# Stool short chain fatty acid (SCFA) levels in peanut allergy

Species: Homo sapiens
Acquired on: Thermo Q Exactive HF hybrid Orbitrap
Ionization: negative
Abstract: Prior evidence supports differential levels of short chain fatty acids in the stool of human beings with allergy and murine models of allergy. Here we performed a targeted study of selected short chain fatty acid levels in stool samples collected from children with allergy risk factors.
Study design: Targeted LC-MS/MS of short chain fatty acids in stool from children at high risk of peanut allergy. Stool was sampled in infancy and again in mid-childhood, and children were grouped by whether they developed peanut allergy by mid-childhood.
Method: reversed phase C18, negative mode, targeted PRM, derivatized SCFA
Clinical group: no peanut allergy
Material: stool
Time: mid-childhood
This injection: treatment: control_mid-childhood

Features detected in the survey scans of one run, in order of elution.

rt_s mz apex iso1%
484 215.926 1.7e4 -
484 436.021 1.6e4 -
484 361.997 2.4e4 -
484 332.026 1.8e4 -
484 210.936 1.7e4 -
485 305.033 2.3e4 -
485 299.149 2.1e4 -
485 364.877 1.8e4 -
485 185.081 1.7e4 -
485 268.093 1.5e4 -
485 273.134 1.3e4 -
486 222.915 2.1e4 -
486 159.101 1.6e4 -
486 157.049 1.5e4 -
486 359.871 1.4e4 -
486 162.911 1.1e4 -
486 376.903 2.0e4 -
486 309.879 1.7e4 -
486 339.127 1.5e4 -
486 324.882 1.4e4 -
486 318.874 1.1e4 -
486 248.067 1.0e4 -
486 280.093 2.3e4 -
486 253.955 1.4e4 -
486 320.890 1.4e4 -
486 250.887 1.4e4 -
486 218.970 1.1e4 -
486 255.033 1.1e4 -
486 242.874 1.0e4 -
486 175.060 9.9e3 -
486 181.937 9.6e3 -
486 190.946 9.5e3 -
486 350.923 8.7e3 -
486 231.087 8.6e3 -
486 176.816 8.5e3 -
486 288.914 8.4e3 -
486 235.989 7.1e3 -
487 241.882 1.4e4 -
487 150.946 1.1e4 -
487 358.177 9.4e3 -
487 365.889 9.4e3 -
487 165.893 9.2e3 -
487 325.862 9.0e3 -
487 189.076 8.5e3 -
487 180.040 7.5e3 -
487 177.905 6.8e3 -
487 411.854 6.5e3 -
487 230.899 2.2e4 -
487 298.887 1.4e4 -
487 209.833 1.3e4 -
487 283.085 7.5e3 -
487 265.889 1.5e4 -
487 257.819 9.1e3 -
487 219.950 7.4e3 -
488 293.884 1.2e4 -
488 292.128 1.1e4 -
488 202.986 9.0e3 -
488 286.908 8.0e3 -
488 313.165 7.6e3 -
488 265.109 2.5e4 -
488 352.853 2.1e4 -
488 329.142 2.0e4 -
488 343.867 1.6e4 -
488 265.851 1.3e4 -
488 228.125 1.2e4 -
488 463.895 1.2e4 -
488 292.908 1.1e4 -
488 362.172 1.1e4 -
488 426.848 1.0e4 -
488 237.955 9.0e3 -
488 255.822 8.7e3 -
488 355.122 7.9e3 -
488 355.111 7.7e3 -
488 237.930 1.8e4 -
488 208.934 1.5e4 -
488 291.040 1.3e4 -
488 168.029 1.2e4 -
488 179.902 9.1e3 -
488 176.883 1.0e4 -
488 199.939 9.7e3 -
488 181.931 8.2e3 -
488 198.078 8.1e3 -
488 385.132 7.6e3 -
488 159.981 7.5e3 -
489 403.878 1.1e4 -
489 215.009 2.5e4 -
489 261.851 1.4e4 -
489 171.102 1.1e4 -
489 245.160 1.1e4 -
489 275.906 9.6e3 -
489 305.033 2.1e4 -
489 174.914 1.9e4 -
489 185.915 1.5e4 -
489 174.997 1.0e4 -
489 289.099 2.8e4 -
489 271.921 2.5e4 -
490 323.909 2.3e4 -
490 216.936 2.2e4 -
490 228.963 2.2e4 -
490 160.914 2.0e4 -
